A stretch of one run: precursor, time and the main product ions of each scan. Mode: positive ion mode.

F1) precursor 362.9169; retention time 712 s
90.9419:100 91.0981:3 97.0287:3 131.0568:4 158.9388:62 160.9459:3 162.9722:3 195.0784:4 226.9338:22 227.0073:3 295.0764:3 305.1574:4 360.2356:11 361.1429:9 361.2275:9

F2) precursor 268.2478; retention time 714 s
83.0489:12 134.9760:15 184.1812:21 186.2000:94 226.2344:100 268.2470:20

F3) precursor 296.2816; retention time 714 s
90.9426:100 107.0537:5 111.0851:4 158.9377:22 226.9325:12 237.0898:5 252.2507:5 254.2701:31 255.2619:4

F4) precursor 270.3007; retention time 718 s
69.0309:3 156.9763:3 184.1833:6 186.1989:50 204.0373:4 226.2348:23 227.2409:8 268.2473:7 270.2993:100

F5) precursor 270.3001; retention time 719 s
97.0678:4 132.9591:6 184.1822:5 186.1979:47 203.0472:3 204.0363:4 226.2346:20 227.2406:9 268.2508:3 270.3001:100

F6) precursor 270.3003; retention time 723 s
107.0531:3 116.0233:3 121.0705:4 132.9588:4 133.9523:3 186.1991:39 226.2336:30 227.2361:4 230.1195:5 268.2480:4 270.3003:100

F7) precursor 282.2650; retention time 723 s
97.0681:9 126.0987:6 128.1136:8 184.1847:9 228.8727:6 240.2500:100 241.2631:6 282.2620:12

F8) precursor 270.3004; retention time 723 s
85.0643:3 97.0689:3 102.0947:3 142.0466:3 142.1314:3 184.1849:5 186.1994:35 187.2018:6 205.0329:3 226.2334:25 227.2350:5 230.1180:3 268.2445:4 270.3000:100

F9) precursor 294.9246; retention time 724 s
69.0327:4 90.9417:100 91.9451:4 158.9395:25 179.0442:4 182.8707:4 184.1809:3 199.0389:3 215.9868:5 226.9324:7 254.2687:32 255.2703:4

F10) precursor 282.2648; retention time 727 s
69.0319:5 80.9085:9 95.0518:7 97.0680:6 109.0731:6 111.0853:6 137.1037:7 186.2024:5 228.8772:5 240.2503:100 241.2554:17 282.2660:23

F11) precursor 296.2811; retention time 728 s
83.0496:6 90.9418:100 97.0670:8 111.0879:9 158.9391:35 172.0622:6 184.8660:29 226.9305:13 252.2470:6 253.2430:5 254.2656:56 255.1194:5 255.2702:18 296.2799:13

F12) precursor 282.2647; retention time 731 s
80.9115:10 83.0495:7 86.0605:4 97.0680:9 98.0627:3 99.0463:7 100.0789:5 111.0866:7 123.0864:6 124.0568:3 128.1138:6 137.1038:4 151.1201:4 221.2055:3 223.2271:3 228.1747:4 230.8467:5 240.2511:100 241.2526:20 282.2654:26

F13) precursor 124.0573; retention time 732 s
64.8878:4 79.0163:7 80.0168:4 83.0238:46 106.0334:6 107.0263:9 108.0378:4 120.0485:4 121.0544:6 122.0646:13 124.0569:100

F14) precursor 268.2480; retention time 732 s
81.0331:2 83.0494:7 85.0655:5 86.0686:4 95.0503:3 97.0668:8 100.0793:5 102.0947:7 128.1156:6 137.1045:4 148.0610:4 151.1227:2 184.1828:4 186.1991:54 187.1989:4 209.2037:3 224.2200:6 226.2018:3 226.2345:100 227.0851:3 227.2377:10 268.2500:8

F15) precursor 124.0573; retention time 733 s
65.9930:2 83.0237:33 84.0277:3 95.0275:3 107.0283:10 108.0301:2 109.0436:2 121.0591:3 122.0638:5 124.0569:100

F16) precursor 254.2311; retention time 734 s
69.0315:3 72.0427:3 81.0326:4 83.0499:13 86.0621:3 95.0517:3 97.0661:3 98.0622:5 109.0691:4 114.0968:4 123.0861:2 128.1121:5 137.1055:4 148.0598:3 156.1475:3 159.0634:2 170.1660:2 171.0546:3 172.0656:6 184.8653:3 193.1750:6 197.1078:2 210.1994:10 212.2169:100 213.0943:3 213.2214:15 214.0794:4 254.2301:30

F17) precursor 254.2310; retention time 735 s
69.0315:4 83.0496:10 97.0666:9 109.0701:3 110.0709:2 114.0961:3 115.9330:10 124.0830:3 126.0987:3 128.1138:4 142.0489:3 142.1331:5 156.1456:3 157.9483:2 170.1667:3 172.0655:3 187.1263:3 193.1769:2 210.2015:6 210.8651:3 212.2174:100 213.2199:10 214.0892:3 219.8669:3 228.8763:6 233.8936:3 249.8389:3 254.2309:15

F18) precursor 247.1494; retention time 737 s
107.0294:7 117.9273:3 124.0569:100 125.0599:5 128.9338:2 135.9427:11 145.9375:4 148.0597:25 165.0881:10 189.0914:5 212.8588:3

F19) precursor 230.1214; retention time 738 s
65.9955:3 80.0138:3 82.0287:4 93.0348:3 100.9231:8 107.0287:28 116.9219:16 117.9283:7 118.9366:41 119.9432:14 120.9349:16 121.9408:5 124.0574:64 128.9337:20 129.9402:6 132.9379:3 133.9443:3 134.9336:7 145.9297:3 148.0598:25 149.0560:25 150.9306:9 152.9268:4 163.9394:3 172.0626:6 189.0906:10 194.8843:3 230.1210:100

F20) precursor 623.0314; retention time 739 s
289.9284:5 331.9423:9 351.9492:6 393.9618:16 413.9685:12 415.9652:12 455.9829:15 457.9779:5 475.9885:16 477.9854:30 540.0029:86 541.0060:10 558.0135:30 559.0184:4 623.0315:100

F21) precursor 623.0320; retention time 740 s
214.8985:5 289.9284:4 331.9425:9 351.9491:5 353.9463:4 393.9617:16 395.9570:4 413.9718:11 415.9647:10 455.9811:15 457.9799:4 475.9873:17 477.9834:29 540.0037:80 541.0034:11 558.0156:24 602.0230:4 623.0309:100

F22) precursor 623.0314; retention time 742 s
269.9206:4 289.9297:6 331.9426:8 351.9512:8 393.9626:18 413.9687:9 415.9650:9 455.9812:16 457.9768:5 475.9888:15 477.9842:31 540.0035:77 541.0065:9 558.0136:22 623.0323:100

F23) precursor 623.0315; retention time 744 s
289.9298:4 331.9425:9 351.9513:6 353.9475:5 393.9625:14 413.9694:10 415.9661:10 455.9837:14 457.9786:4 475.9886:16 477.9851:30 540.0038:80 541.0056:8 558.0146:24 623.0319:100

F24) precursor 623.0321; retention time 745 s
269.9224:4 289.9292:5 291.9224:4 331.9426:9 351.9474:6 393.9621:18 395.9571:4 413.9685:10 415.9662:9 455.9803:12 457.9806:4 475.9888:14 477.9846:32 478.9820:4 540.0042:76 541.0052:9 558.0148:23 623.0313:100

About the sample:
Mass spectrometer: maXis
Study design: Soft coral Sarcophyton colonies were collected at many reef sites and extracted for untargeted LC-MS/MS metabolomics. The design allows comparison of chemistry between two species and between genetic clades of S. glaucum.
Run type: blank
Method: C18 reverse phase, ESI positive, maXis
Study: Sarcophyton coral samples from Palau
